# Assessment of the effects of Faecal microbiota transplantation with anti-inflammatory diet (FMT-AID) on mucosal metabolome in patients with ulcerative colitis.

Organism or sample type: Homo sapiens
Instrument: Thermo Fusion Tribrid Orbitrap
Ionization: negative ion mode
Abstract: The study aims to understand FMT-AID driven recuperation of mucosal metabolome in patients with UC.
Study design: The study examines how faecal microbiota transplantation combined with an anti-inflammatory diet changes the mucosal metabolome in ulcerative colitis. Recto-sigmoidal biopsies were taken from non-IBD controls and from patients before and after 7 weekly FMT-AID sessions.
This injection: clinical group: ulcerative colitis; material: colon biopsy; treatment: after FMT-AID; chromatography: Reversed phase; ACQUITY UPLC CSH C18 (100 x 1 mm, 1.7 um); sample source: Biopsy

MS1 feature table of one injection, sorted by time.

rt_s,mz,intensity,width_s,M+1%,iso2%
109,156.9158,1.2e4,19,-,-
109,353.8586,1.1e4,12,-,-
109,254.9810,1.1e4,16,-,-
109,386.0336,1.0e4,80,-,-
111,279.9081,1.4e5,19,-,-
111,111.0086,7.4e4,30,-,-
111,248.9786,6.9e4,18,-,-
111,286.0935,5.6e4,12,-,-
111,197.8033,4.0e4,23,-,-
111,163.8469,3.8e4,27,-,-
111,315.8848,3.7e4,18,-,-
111,197.8402,3.0e4,12,-,-
111,197.7786,2.5e4,11,-,-
111,195.8429,2.4e4,12,-,-
111,90.9943,2.3e4,11,-,-
111,128.0316,2.2e4,12,-,-
111,128.0508,2.2e4,5,-,-
111,284.0778,1.5e4,9,-,-
111,199.8735,1.5e4,27,-,-
111,199.8365,1.4e4,28,-,-
111,351.8616,1.4e4,11,-,-
111,206.0493,1.1e4,12,-,-
111,213.0463,1.1e4,20,-,-
111,235.9183,1.0e4,27,-,-
111,264.9436,1.0e4,12,-,-
111,240.0281,1.0e4,7,-,-
113,102.9567,8.7e4,35,-,-
113,281.9052,4.5e4,16,-,-
113,264.1373,4.1e4,12,-,-
113,197.8038,2.9e4,9,-,-
113,202.0722,2.2e4,27,-,-
113,250.9757,2.1e4,18,-,-
113,237.9358,2.0e4,11,-,-
113,195.8181,1.4e4,27,-,-
113,265.0774,1.3e4,11,-,-
113,288.9873,1.2e4,21,-,-
113,277.9128,1.2e4,11,-,-
114,164.0120,1.7e5,11,-,-
114,226.0123,9.1e4,14,-,-
114,247.9646,5.3e4,12,-,-
114,166.0090,5.1e4,11,-,-
114,210.0174,3.2e4,14,-,-
114,181.8373,1.8e4,23,-,-
114,270.9604,1.3e4,16,-,-
114,191.0147,1.2e4,21,-,-
114,243.9528,1.0e4,7,-,-
116,288.1204,1.1e5,12,9,-
116,257.0781,7.1e4,11,-,-
116,128.0189,4.7e4,12,-,-
116,247.9943,3.7e4,14,-,-
116,128.0377,3.5e4,12,-,-
116,197.9024,3.4e4,35,-,-
116,247.9848,3.4e4,14,-,-
116,104.9537,3.0e4,35,-,-
116,191.0562,2.3e4,16,-,-
116,129.0323,2.3e4,12,-,-
116,249.9617,1.9e4,11,-,-
116,372.9739,1.5e4,12,-,-
116,128.0391,1.5e4,11,-,-
116,341.0307,1.4e4,9,-,-
116,277.7701,1.4e4,16,-,-
116,279.7673,1.4e4,18,-,-
116,219.9316,1.0e4,11,-,-
116,253.9817,9.8e3,7,-,-
118,264.0741,1.2e5,16,-,-
118,292.8711,9.9e4,12,-,-
118,225.8460,8.3e4,28,-,-
118,220.8555,6.3e4,28,-,-
118,279.0601,5.8e4,11,-,-
118,252.9003,4.6e4,12,-,-
118,90.9937,3.2e4,23,-,-
118,262.9291,2.8e4,12,-,-
118,254.8974,2.7e4,14,-,-
118,342.0445,2.1e4,12,-,-
118,286.8817,1.9e4,11,-,-
118,227.9606,1.8e4,16,-,-
118,294.8682,1.3e4,7,-,-
118,74.0246,1.0e4,11,-,-
120,196.0228,1.5e5,16,6,-
120,222.8114,1.3e5,7,-,-
120,257.9934,5.3e4,18,-,-
120,185.8751,4.7e4,14,-,-
120,137.0355,4.2e4,28,-,-
120,203.0187,3.8e4,23,-,-
120,272.9579,3.5e4,14,-,-
120,221.8426,2.9e4,11,-,-
120,254.1165,2.4e4,16,-,-
120,216.8219,2.4e4,7,-,-
120,187.8721,2.3e4,12,-,-
120,267.8482,2.3e4,30,-,-
120,261.8133,2.1e4,7,-,-
120,348.8883,2.0e4,11,-,-
120,213.0130,1.7e4,14,-,-
120,219.8566,1.6e4,27,-,-
120,233.8778,1.5e4,14,-,-
120,199.8995,1.2e4,28,-,-
120,191.0249,1.1e4,16,-,-
120,325.9808,1.1e4,14,-,-
121,259.8164,1.4e5,11,-,-
121,278.8286,1.3e5,9,-,-
121,228.8460,9.0e4,9,-,-
121,244.8582,6.7e4,7,-,-
121,311.8833,6.0e4,7,-,-
121,241.8236,5.9e4,9,-,-
121,230.8432,5.0e4,11,-,-
121,246.8552,4.8e4,7,-,-
121,219.8455,4.8e4,18,-,-
121,243.8207,4.2e4,7,-,-
121,265.8511,4.1e4,28,-,-
121,313.8803,3.6e4,7,-,-
121,277.8424,3.2e4,7,-,-
121,263.8525,3.1e4,9,-,-
121,275.8454,2.9e4,7,-,-
121,258.8191,2.9e4,11,-,-
121,253.8270,2.8e4,11,-,-
121,299.8292,2.8e4,7,-,-
121,183.8483,2.8e4,9,-,-
121,301.8264,2.6e4,7,-,-
121,256.8221,2.6e4,11,-,-
121,231.8809,2.4e4,12,-,-
121,244.0464,2.2e4,11,-,-
121,200.8510,2.0e4,7,-,-
121,229.8743,1.9e4,18,-,-
121,271.0063,1.9e4,11,-,-
121,230.1147,1.8e4,16,-,-
121,350.8853,1.7e4,9,-,-
121,184.8787,1.4e4,11,-,-
121,315.8335,1.4e4,7,-,-
121,264.0102,1.2e4,9,-,-
121,213.0017,1.1e4,32,-,-
121,322.9413,9.9e3,11,-,-
123,280.8256,8.7e4,9,-,-
123,280.0689,8.5e4,23,-,-
123,208.9848,7.7e4,11,-,-
123,187.1088,3.9e4,18,-,-
123,187.0029,3.5e4,16,-,-
123,176.8748,2.6e4,12,-,-
123,210.9818,2.3e4,12,-,-
123,259.0074,2.3e4,16,-,-
123,238.8748,2.3e4,9,-,-
123,275.8799,2.2e4,20,-,-
123,185.8454,1.7e4,7,-,-
123,251.8525,1.7e4,9,-,-
123,258.1825,1.5e4,18,-,-
123,172.9623,1.4e4,12,-,-
123,232.9148,1.4e4,16,-,-
123,274.9724,1.4e4,34,-,-
123,357.9242,1.3e4,14,-,-
123,140.9938,1.2e4,7,-,-
123,287.9415,1.2e4,23,-,-
123,221.0061,1.1e4,11,-,-
123,241.8827,1.1e4,21,-,-
123,166.0370,9.8e3,9,-,-
125,216.9853,1.6e5,9,-,-
125,302.0507,4.0e4,21,-,-
125,145.0142,3.8e4,74,-,-
125,91.0018,3.1e4,48,-,-
125,285.9087,3.0e4,27,-,-
125,91.0131,2.7e4,32,-,-
125,151.0455,2.7e4,7,-,-
125,155.0098,2.7e4,48,-,-
125,308.0543,2.7e4,7,-,-
125,238.0253,1.5e4,7,-,-
125,188.9999,1.3e4,14,-,-
125,245.9470,1.2e4,25,-,-
125,241.8921,1.1e4,9,-,-
127,242.0072,1.5e5,9,-,-
127,237.9946,1.4e5,9,-,-
127,221.0780,5.9e4,14,-,-
127,175.0724,3.6e4,14,-,-
127,239.9031,3.3e4,23,-,-
127,204.9425,2.4e4,20,-,-
127,267.0253,2.3e4,21,-,-
127,215.1038,1.7e4,46,-,-
127,196.9852,1.2e4,46,-,-
127,203.9461,1.2e4,21,-,-
127,98.9489,1.1e4,57,-,-
127,199.8812,1.1e4,14,-,-
127,205.9329,1.1e4,23,-,-
127,205.9359,1.0e4,18,-,-
127,185.0091,1.0e4,51,-,-
129,151.0463,4.3e4,7,-,-
129,174.9779,2.6e4,9,-,-
129,243.0988,2.1e4,44,-,-
129,161.0091,1.7e4,23,-,-
129,172.0615,1.4e4,23,-,-
129,365.0352,1.3e4,14,-,-
130,185.0067,1.2e5,11,-,-
130,200.9718,6.5e4,9,-,-
130,71.0137,6.1e4,27,-,-
130,257.0280,5.2e4,7,-,-
130,206.9888,4.8e4,11,-,-
130,261.9420,4.4e4,11,-,-
130,117.0329,3.0e4,9,-,-
130,117.0213,2.8e4,7,-,-
130,216.9446,2.7e4,9,-,-
130,297.0383,2.5e4,7,-,-
130,236.9782,2.1e4,9,-,-
130,214.9962,2.0e4,7,-,-
130,268.0441,1.9e4,11,-,-
